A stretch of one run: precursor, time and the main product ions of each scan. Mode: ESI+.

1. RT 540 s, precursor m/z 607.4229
(127.9915, 449) (170.0006, 520) (184.0179, 470) (188.0116, 790) (202.0262, 391) (310.1579, 999) (311.1649, 801) (329.1740, 845) (347.1868, 790) (351.2260, 794)

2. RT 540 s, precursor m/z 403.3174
(105.9532, 131) (107.0877, 116) (115.9621, 161) (117.9603, 238) (146.9782, 140) (180.9821, 111) (241.0293, 120) (309.9498, 99) (401.3087, 111) (403.3160, 999)

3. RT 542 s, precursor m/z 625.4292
(393.9656, 54) (413.9731, 42) (415.9674, 40) (475.9893, 40) (477.9876, 54) (540.0012, 123) (541.0026, 70) (558.0084, 62) (622.0231, 999) (623.0255, 577)

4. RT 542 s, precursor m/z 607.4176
(141.9695, 443) (142.0063, 385) (170.0002, 489) (188.0091, 574) (310.1570, 999) (311.1600, 553) (329.1747, 510) (347.1852, 404) (351.2221, 600) (365.1909, 365)

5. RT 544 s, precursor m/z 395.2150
(158.9917, 517) (170.9922, 531) (173.0087, 434) (174.9876, 999) (176.9829, 463) (184.9820, 301) (185.0074, 456) (189.0025, 494) (198.9981, 337) (209.0791, 360)

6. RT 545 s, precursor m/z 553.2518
(144.0793, 34) (151.9968, 34) (154.0033, 34) (295.1934, 105) (331.2122, 57) (419.1853, 52) (420.1878, 77) (479.3214, 34) (510.3536, 36) (553.2528, 999)

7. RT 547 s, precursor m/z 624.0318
(331.9536, 25) (393.9697, 39) (415.9709, 24) (455.9855, 34) (475.9931, 33) (477.9876, 57) (540.0044, 141) (558.0156, 48) (622.0286, 999) (624.0318, 24)

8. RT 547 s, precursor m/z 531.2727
(108.0856, 129) (119.0854, 999) (133.0636, 281) (133.0877, 121) (185.0922, 140) (209.1574, 119) (263.1251, 282) (263.1767, 143) (286.8256, 129) (529.4031, 523)

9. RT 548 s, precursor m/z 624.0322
(331.9532, 22) (393.9698, 27) (413.9759, 27) (455.9847, 30) (475.9927, 30) (477.9870, 56) (540.0043, 103) (558.0141, 38) (622.0284, 999) (624.0349, 23)

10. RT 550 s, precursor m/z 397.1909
(126.9652, 326) (155.9878, 302) (156.9817, 410) (170.9969, 300) (173.0102, 300) (174.9913, 635) (184.9846, 294) (185.0074, 313) (189.0050, 999) (198.9986, 452)

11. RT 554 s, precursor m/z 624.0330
(393.9697, 33) (413.9762, 24) (415.9731, 28) (455.9877, 25) (475.9922, 33) (477.9877, 59) (540.0055, 147) (558.0151, 47) (622.0289, 999) (624.0322, 28)

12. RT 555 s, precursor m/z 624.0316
(331.9544, 21) (393.9705, 30) (415.9717, 21) (455.9863, 30) (475.9913, 37) (477.9869, 49) (540.0051, 125) (558.0147, 40) (622.0290, 999) (624.0311, 28)

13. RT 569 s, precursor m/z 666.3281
(336.1514, 55) (433.1250, 52) (539.9716, 46) (565.2138, 107) (621.0315, 49) (621.2730, 999) (621.9907, 489) (622.2773, 292) (622.9904, 53) (623.2798, 75)

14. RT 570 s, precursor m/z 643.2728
(234.1543, 33) (286.2495, 34) (335.2312, 35) (375.1558, 40) (391.1500, 51) (435.1481, 41) (621.2922, 44) (623.2971, 52) (624.3082, 60) (643.2726, 999)

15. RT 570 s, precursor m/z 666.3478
(135.1108, 120) (136.0644, 125) (311.1494, 137) (380.2408, 123) (433.1408, 218) (621.2904, 999) (622.0117, 982) (622.2925, 622) (623.0094, 280) (623.3000, 154)

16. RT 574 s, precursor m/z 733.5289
(184.0692, 632) (185.0731, 136) (336.1638, 104) (339.2856, 104) (353.1448, 104) (399.2685, 101) (444.9333, 133) (532.6988, 109) (591.5602, 107) (733.5253, 999)

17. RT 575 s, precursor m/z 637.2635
(147.1087, 120) (337.0032, 351) (393.0612, 394) (394.0634, 103) (469.0885, 83) (525.1454, 358) (526.1503, 119) (581.2067, 999) (582.2086, 294) (637.2647, 307)

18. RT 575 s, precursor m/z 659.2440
(135.1037, 36) (184.0656, 34) (211.1559, 34) (246.9509, 34) (310.1399, 50) (324.1560, 38) (426.2087, 37) (583.2189, 35) (639.2720, 46) (659.2441, 999)

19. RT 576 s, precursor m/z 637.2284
(147.0984, 84) (336.9834, 345) (393.0391, 382) (469.0603, 101) (525.1163, 401) (526.1185, 102) (581.1722, 999) (582.1752, 298) (583.1765, 74) (637.2271, 318)

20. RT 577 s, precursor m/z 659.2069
(391.1100, 16) (525.1158, 17) (527.1198, 9) (581.1719, 17) (582.1697, 12) (583.1807, 17) (637.2241, 21) (639.2304, 26) (640.2409, 10) (659.2063, 999)

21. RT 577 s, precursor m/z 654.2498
(336.9831, 185) (393.0382, 208) (525.1155, 298) (526.1171, 62) (581.1717, 999) (582.1741, 331) (583.1793, 62) (637.2265, 758) (638.2297, 281) (639.2323, 61)

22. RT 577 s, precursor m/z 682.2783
(336.9817, 189) (393.0372, 226) (525.1151, 233) (526.1219, 332) (581.1712, 620) (582.1733, 999) (583.1761, 330) (637.2253, 346) (638.2322, 743) (639.2329, 323)

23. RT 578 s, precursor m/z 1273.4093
(525.1003, 31) (581.1545, 339) (582.1570, 105) (637.2095, 999) (638.2114, 313) (639.2136, 66)

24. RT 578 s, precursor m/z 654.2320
(336.9720, 166) (393.0264, 223) (469.0450, 72) (525.0999, 263) (526.1021, 71) (581.1545, 999) (582.1564, 371) (583.1591, 70) (637.2077, 626) (638.2103, 256)

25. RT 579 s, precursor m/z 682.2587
(336.9727, 216) (393.0256, 243) (394.0297, 212) (526.1041, 306) (581.1542, 495) (582.1574, 999) (583.1588, 478) (637.2068, 309) (638.2106, 608) (639.2144, 327)

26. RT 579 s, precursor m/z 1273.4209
(525.1050, 34) (581.1600, 363) (582.1628, 94) (637.2141, 999) (638.2170, 315) (639.2184, 68)

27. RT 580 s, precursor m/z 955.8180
(336.9746, 36) (393.0294, 70) (525.1035, 105) (526.1069, 32) (581.1594, 704) (582.1622, 235) (583.1638, 47) (637.2136, 999) (638.2162, 363) (639.2192, 87)

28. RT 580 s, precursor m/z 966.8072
(393.0315, 67) (525.1041, 144) (581.1597, 580) (582.1611, 221) (637.2127, 999) (638.2166, 364) (639.2194, 91) (659.1922, 838) (660.1935, 409) (661.1974, 75)

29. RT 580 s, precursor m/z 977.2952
(581.1575, 82) (582.1613, 33) (637.2121, 255) (638.2153, 97) (659.1920, 999) (660.1959, 407) (661.1973, 85) (677.1978, 27)

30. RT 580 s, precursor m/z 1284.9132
(525.1025, 59) (526.1039, 32) (581.1580, 311) (582.1616, 134) (637.2120, 999) (638.2154, 314) (639.2181, 82) (659.1918, 662) (660.1945, 218) (661.1937, 57)

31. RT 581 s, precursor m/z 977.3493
(525.1313, 28) (581.1904, 90) (582.1942, 31) (637.2479, 176) (638.2487, 62) (639.2577, 28) (659.2258, 999) (660.2294, 367) (661.2299, 86) (677.2277, 32)

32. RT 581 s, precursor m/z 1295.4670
(298.9740, 28) (582.1888, 31) (637.2468, 225) (638.2506, 55) (654.2619, 31) (659.2278, 999) (660.2269, 385) (661.2326, 70) (662.2412, 37) (677.2378, 47)

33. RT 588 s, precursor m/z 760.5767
(124.9999, 98) (184.0716, 999) (185.0735, 107) (207.1362, 55) (307.0175, 59) (308.0179, 55) (351.2416, 57) (440.2761, 57) (577.5135, 54) (760.5770, 102)

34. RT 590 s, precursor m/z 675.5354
(125.0091, 55) (184.0716, 999) (185.0714, 55) (200.0179, 60) (343.8804, 60) (436.9792, 58) (493.2438, 56) (581.2311, 142) (637.2996, 102) (671.1506, 61)

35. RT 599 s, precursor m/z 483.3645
(147.8625, 105) (199.0906, 116) (209.9862, 126) (213.9567, 100) (256.9294, 107) (277.0104, 100) (311.2953, 113) (370.0598, 119) (441.1405, 97) (483.3642, 999)

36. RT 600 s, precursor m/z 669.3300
(301.1560, 118) (313.1189, 126) (369.1790, 331) (540.0024, 142) (557.2108, 136) (622.0264, 999) (622.1460, 121) (623.0367, 278) (667.4044, 135) (669.3294, 136)

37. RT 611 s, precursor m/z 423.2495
(158.9942, 573) (170.9950, 594) (173.0100, 751) (174.9899, 999) (184.9849, 751) (185.0103, 535) (189.0042, 662) (199.0239, 462) (213.0405, 450) (341.1972, 424)

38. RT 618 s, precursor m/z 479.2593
(109.1023, 118) (152.9249, 118) (167.0333, 133) (175.9796, 120) (337.2028, 117) (373.2204, 133) (374.2211, 159) (375.2111, 242) (452.7684, 126) (479.2554, 999)

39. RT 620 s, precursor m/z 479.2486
(147.0792, 96) (195.9261, 105) (249.2449, 139) (307.0958, 107) (339.1831, 159) (357.1912, 104) (361.2274, 88) (375.1991, 125) (443.3719, 119) (479.2477, 999)

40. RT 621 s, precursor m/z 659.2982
(95.8906, 25) (107.9787, 24) (190.8989, 27) (241.0552, 29) (268.2579, 25) (282.9041, 25) (295.1533, 28) (354.1769, 31) (381.3275, 28) (659.2995, 999)

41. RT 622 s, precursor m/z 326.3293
(95.0815, 103) (117.9531, 116) (158.9864, 103) (174.9841, 114) (233.8915, 184) (256.2537, 407) (261.8869, 157) (285.2651, 180) (324.3062, 161) (326.3300, 999)

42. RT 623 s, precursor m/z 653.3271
(227.0840, 57) (255.0738, 112) (311.1357, 68) (367.1991, 106) (385.2069, 76) (447.1629, 101) (597.2676, 156) (598.2698, 78) (637.3304, 59) (653.3278, 999)

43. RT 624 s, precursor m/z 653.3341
(311.1458, 137) (337.0219, 61) (337.1989, 86) (353.1904, 74) (367.2020, 123) (447.1710, 86) (541.2066, 88) (597.2704, 237) (598.2902, 74) (653.3367, 999)

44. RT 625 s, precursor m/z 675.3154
(129.9731, 102) (158.9692, 108) (175.1347, 102) (202.0258, 99) (336.1976, 113) (338.1834, 107) (344.2453, 96) (518.5249, 91) (672.4507, 91) (675.3171, 999)

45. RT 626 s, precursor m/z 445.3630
(125.9699, 109) (127.9925, 117) (128.9681, 101) (159.9673, 118) (204.9785, 107) (285.0610, 106) (339.3102, 109) (372.0355, 109) (381.2902, 104) (445.3644, 999)

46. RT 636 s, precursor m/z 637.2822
(147.1096, 33) (181.0198, 48) (239.0387, 41) (271.1981, 51) (370.1773, 33) (449.1321, 376) (450.1364, 99) (581.2192, 171) (582.2255, 70) (637.2833, 999)

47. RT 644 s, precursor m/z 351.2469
(123.1194, 73) (125.0007, 194) (148.0862, 86) (166.0590, 119) (184.0714, 840) (184.2036, 73) (230.1382, 95) (263.9706, 70) (264.2672, 999) (265.2714, 236)

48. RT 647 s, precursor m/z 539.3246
(160.9705, 95) (167.1186, 102) (187.1396, 98) (267.9611, 94) (288.9402, 101) (298.9765, 95) (359.0840, 104) (363.8153, 95) (494.8219, 91) (539.3242, 999)

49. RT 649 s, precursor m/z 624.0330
(393.9694, 37) (413.9751, 24) (415.9723, 30) (455.9866, 27) (475.9923, 31) (477.9888, 61) (540.0054, 135) (558.0151, 50) (622.0289, 999) (624.0332, 28)

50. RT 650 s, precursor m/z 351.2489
(104.1056, 99) (125.0002, 121) (165.1662, 77) (184.0723, 999) (205.8559, 59) (229.0029, 78) (230.1393, 88) (264.2677, 394) (265.2760, 82) (349.1841, 83)

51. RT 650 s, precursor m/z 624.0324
(393.9691, 44) (413.9749, 30) (415.9721, 26) (455.9854, 29) (475.9935, 34) (477.9887, 52) (540.0049, 137) (558.0157, 51) (622.0289, 999) (624.0339, 25)

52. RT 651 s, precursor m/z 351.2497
(91.0684, 138) (125.0006, 236) (137.0969, 140) (180.9242, 125) (184.0722, 924) (257.2831, 165) (264.2675, 999) (265.2753, 299) (266.2847, 127) (290.8252, 131)

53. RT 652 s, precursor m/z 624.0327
(393.9688, 41) (415.9724, 23) (455.9885, 34) (475.9926, 29) (477.9890, 52) (540.0043, 154) (541.0079, 21) (558.0151, 46) (622.0287, 999) (624.0312, 32)

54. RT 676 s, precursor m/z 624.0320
(331.9526, 21) (393.9697, 31) (413.9760, 23) (415.9709, 22) (455.9867, 28) (475.9922, 27) (477.9888, 55) (540.0057, 127) (558.0152, 45) (622.0287, 999)

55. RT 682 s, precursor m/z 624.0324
(393.9699, 39) (415.9713, 24) (455.9852, 31) (475.9946, 42) (477.9901, 73) (540.0053, 145) (541.0071, 23) (558.0150, 48) (622.0287, 999) (624.0330, 33)

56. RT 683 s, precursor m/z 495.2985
(95.0858, 94) (103.8542, 98) (129.0562, 91) (158.9667, 103) (189.0014, 86) (230.1051, 103) (263.9296, 88) (265.0989, 86) (342.9741, 92) (495.3004, 999)

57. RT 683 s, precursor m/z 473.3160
(240.0183, 174) (249.0710, 515) (250.0720, 207) (261.0913, 151) (305.1311, 521) (306.1281, 187) (330.8180, 200) (361.1912, 999) (362.1941, 416) (417.2574, 159)

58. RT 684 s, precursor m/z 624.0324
(331.9537, 23) (393.9692, 33) (413.9768, 29) (455.9869, 34) (475.9918, 39) (477.9889, 61) (540.0045, 153) (558.0159, 56) (622.0291, 999) (624.0343, 32)

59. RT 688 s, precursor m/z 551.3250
(158.9743, 109) (184.0687, 77) (217.2021, 80) (223.2045, 86) (259.8209, 76) (294.2454, 99) (301.1526, 83) (322.1658, 92) (327.2340, 73) (551.3254, 999)

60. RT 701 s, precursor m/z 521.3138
(111.1218, 112) (210.1244, 130) (218.8398, 135) (220.9296, 106) (233.0514, 91) (283.0508, 112) (337.9677, 94) (351.0163, 99) (481.0090, 94) (521.3118, 999)

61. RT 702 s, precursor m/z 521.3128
(137.1342, 89) (231.0620, 100) (234.9499, 89) (289.2782, 100) (313.9312, 89) (328.9659, 112) (463.4252, 109) (519.2857, 94) (519.4941, 112) (521.3134, 999)

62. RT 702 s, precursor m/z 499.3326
(117.9649, 141) (184.8881, 216) (298.1151, 126) (331.1443, 334) (387.2081, 465) (388.2157, 186) (443.2668, 999) (443.3292, 156) (444.2737, 243) (445.2806, 156)

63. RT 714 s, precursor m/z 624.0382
(393.9725, 51) (413.9797, 29) (415.9755, 33) (455.9906, 40) (475.9973, 35) (477.9916, 68) (540.0098, 167) (558.0205, 49) (622.0342, 999) (624.0377, 38)

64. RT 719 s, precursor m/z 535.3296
(145.1030, 93) (208.8817, 75) (224.2123, 89) (270.9501, 77) (273.8008, 74) (280.8715, 80) (379.0772, 75) (395.0808, 77) (431.7022, 96) (535.3287, 999)

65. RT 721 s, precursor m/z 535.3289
(249.0634, 46) (253.1393, 74) (259.0814, 50) (301.9604, 45) (325.1484, 45) (342.0399, 44) (359.0162, 46) (363.8040, 45) (422.8641, 47) (535.3284, 999)

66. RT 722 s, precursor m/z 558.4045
(177.1159, 102) (401.2208, 360) (402.2215, 175) (403.2360, 184) (457.2825, 999) (458.2867, 544) (459.2878, 153) (513.3452, 486) (514.3472, 182) (515.3534, 191)

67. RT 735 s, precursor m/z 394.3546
(134.0994, 251) (135.1042, 34) (170.9992, 28) (184.0768, 27) (189.0077, 23) (287.2161, 26) (322.2569, 52) (323.2638, 47) (324.2702, 34) (394.3544, 999)

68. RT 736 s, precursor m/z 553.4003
(158.0544, 77) (263.2059, 87) (302.1711, 90) (308.0842, 75) (313.1868, 999) (314.1909, 238) (315.1842, 141) (458.7067, 75) (551.3571, 79) (553.4024, 454)

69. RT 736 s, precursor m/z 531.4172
(105.0028, 999) (123.0120, 168) (158.9679, 139) (169.2011, 143) (184.8921, 267) (193.1382, 153) (324.8046, 126) (345.2190, 226) (362.2065, 130) (431.4063, 139)

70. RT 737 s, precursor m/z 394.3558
(93.0599, 7) (106.0684, 6) (133.0896, 5) (134.0998, 168) (135.1031, 19) (184.0750, 5) (322.2602, 41) (323.2663, 34) (324.2697, 9) (394.3558, 999)

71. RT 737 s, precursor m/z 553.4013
(219.1776, 33) (222.9933, 28) (263.2082, 46) (264.2097, 35) (312.1822, 54) (313.1880, 999) (314.1899, 185) (315.1808, 45) (413.4079, 33) (553.4023, 343)

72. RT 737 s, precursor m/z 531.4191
(105.0021, 999) (106.0071, 191) (106.9999, 149) (133.0369, 127) (169.2081, 124) (177.0259, 141) (184.8886, 119) (273.1939, 193) (291.9726, 110) (345.2137, 193)

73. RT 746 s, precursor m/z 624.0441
(393.9770, 36) (413.9836, 25) (415.9798, 25) (455.9950, 38) (476.0002, 30) (477.9984, 55) (540.0157, 125) (558.0261, 54) (622.0413, 999) (624.0441, 23)

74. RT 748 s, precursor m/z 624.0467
(393.9783, 32) (413.9843, 25) (415.9807, 23) (455.9959, 31) (476.0020, 42) (477.9979, 62) (540.0164, 135) (558.0286, 53) (622.0416, 999) (624.0453, 30)

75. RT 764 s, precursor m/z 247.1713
(107.0614, 94) (107.9703, 88) (117.9804, 107) (124.0887, 999) (125.0892, 242) (145.1085, 85) (148.0871, 199) (148.1040, 101) (149.0872, 114) (229.1043, 86)

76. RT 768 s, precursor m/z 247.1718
(105.0715, 105) (107.0630, 266) (124.0886, 999) (131.0676, 147) (136.0825, 144) (148.0890, 383) (149.0923, 172) (161.1027, 111) (165.1151, 293) (221.0912, 107)

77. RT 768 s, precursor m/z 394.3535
(134.0976, 196) (135.1029, 134) (164.0860, 123) (184.9882, 183) (187.0079, 135) (199.0081, 167) (213.0234, 121) (322.2563, 175) (323.2810, 126) (394.3535, 999)

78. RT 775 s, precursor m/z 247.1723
(107.0622, 81) (108.0676, 128) (124.0896, 999) (125.0922, 110) (147.0958, 133) (148.0908, 133) (152.0183, 99) (163.0998, 102) (165.1184, 174) (188.8393, 109)

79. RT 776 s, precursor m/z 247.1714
(91.0536, 96) (107.0628, 207) (108.0595, 90) (118.9523, 91) (124.0892, 999) (125.0933, 88) (148.0898, 277) (153.0766, 132) (175.1155, 97) (178.0900, 130)

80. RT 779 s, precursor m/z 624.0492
(393.9792, 37) (455.9993, 30) (476.0052, 34) (478.0008, 64) (540.0200, 116) (541.0231, 23) (558.0293, 46) (622.0452, 999) (624.0491, 26)

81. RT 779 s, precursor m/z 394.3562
(121.1040, 119) (125.0846, 104) (158.9653, 184) (171.0388, 99) (188.1167, 122) (195.0803, 114) (223.1481, 114) (349.1995, 102) (349.2535, 122) (394.3578, 999)

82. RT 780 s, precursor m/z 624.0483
(393.9800, 49) (413.9850, 26) (455.9960, 42) (476.0041, 42) (478.0012, 74) (540.0198, 144) (541.0220, 28) (558.0284, 64) (622.0451, 999) (624.0485, 33)

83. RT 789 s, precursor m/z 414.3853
(172.1203, 75) (191.0324, 103) (208.1706, 82) (257.0810, 70) (285.8290, 79) (322.1618, 99) (343.2318, 74) (370.1939, 84) (373.3214, 71) (414.3849, 999)

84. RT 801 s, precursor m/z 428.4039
(104.0145, 63) (149.1424, 69) (158.9720, 107) (165.0937, 62) (226.9592, 59) (233.0881, 120) (295.1685, 60) (317.3341, 65) (426.2478, 68) (428.4046, 999)

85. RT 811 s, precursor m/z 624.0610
(331.9641, 27) (393.9890, 46) (413.9982, 27) (476.0114, 40) (478.0108, 42) (540.0283, 105) (541.0287, 29) (558.0375, 52) (622.0552, 999) (624.0577, 67)

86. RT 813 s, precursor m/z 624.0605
(289.9561, 29) (351.9763, 34) (393.9868, 33) (456.0083, 29) (476.0131, 53) (478.0120, 58) (540.0294, 150) (558.0409, 44) (622.0574, 999) (624.0558, 47)

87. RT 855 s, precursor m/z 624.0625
(289.9516, 46) (290.9369, 43) (393.9939, 42) (398.9857, 29) (413.9936, 28) (478.0070, 116) (540.0322, 143) (541.0304, 31) (558.0479, 35) (622.0607, 999)

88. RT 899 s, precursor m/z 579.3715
(146.9371, 86) (183.1124, 78) (221.0159, 82) (275.0439, 96) (328.2505, 132) (343.2416, 83) (373.2494, 176) (377.1992, 72) (576.4291, 76) (579.3715, 999)

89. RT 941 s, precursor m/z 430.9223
(158.9666, 999) (162.0157, 107) (168.9283, 114) (185.1340, 125) (258.9428, 145) (294.9464, 233) (316.1994, 108) (319.1648, 112) (429.3159, 159) (429.3971, 132)

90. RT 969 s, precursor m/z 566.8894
(158.9645, 999) (208.0905, 148) (226.9516, 259) (288.1517, 146) (294.9385, 175) (320.9272, 123) (329.2345, 119) (335.1034, 146) (421.8368, 142) (459.8275, 160)

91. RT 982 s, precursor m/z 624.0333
(331.9525, 30) (393.9683, 41) (413.9746, 27) (455.9893, 28) (475.9937, 36) (477.9897, 62) (540.0054, 144) (558.0136, 54) (622.0289, 999) (624.0312, 29)

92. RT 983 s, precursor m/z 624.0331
(393.9696, 39) (413.9771, 22) (415.9722, 25) (455.9880, 33) (475.9918, 31) (477.9889, 61) (540.0049, 136) (558.0159, 43) (622.0297, 999) (624.0339, 30)

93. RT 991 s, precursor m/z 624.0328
(393.9690, 40) (415.9710, 22) (455.9858, 23) (475.9911, 36) (477.9874, 60) (540.0044, 140) (558.0147, 52) (622.0286, 999) (624.0312, 27)

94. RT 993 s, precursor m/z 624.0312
(393.9691, 34) (413.9759, 20) (455.9852, 29) (475.9923, 32) (477.9879, 43) (540.0047, 124) (558.0149, 38) (622.0290, 999) (624.0328, 25)

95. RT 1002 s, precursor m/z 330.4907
(172.8602, 742) (190.8714, 999) (197.8874, 248) (200.8666, 415) (202.8710, 338) (208.8800, 538) (226.8915, 759) (246.8577, 257) (254.8887, 215) (266.8704, 202)

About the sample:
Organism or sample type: Homo sapiens
Mass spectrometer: maXis
Study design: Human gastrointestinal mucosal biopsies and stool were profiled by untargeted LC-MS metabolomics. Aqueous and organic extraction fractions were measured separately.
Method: organic extract, maXis
Material: gastrointestinal mucosal biopsy or stool
Study: Human dataset
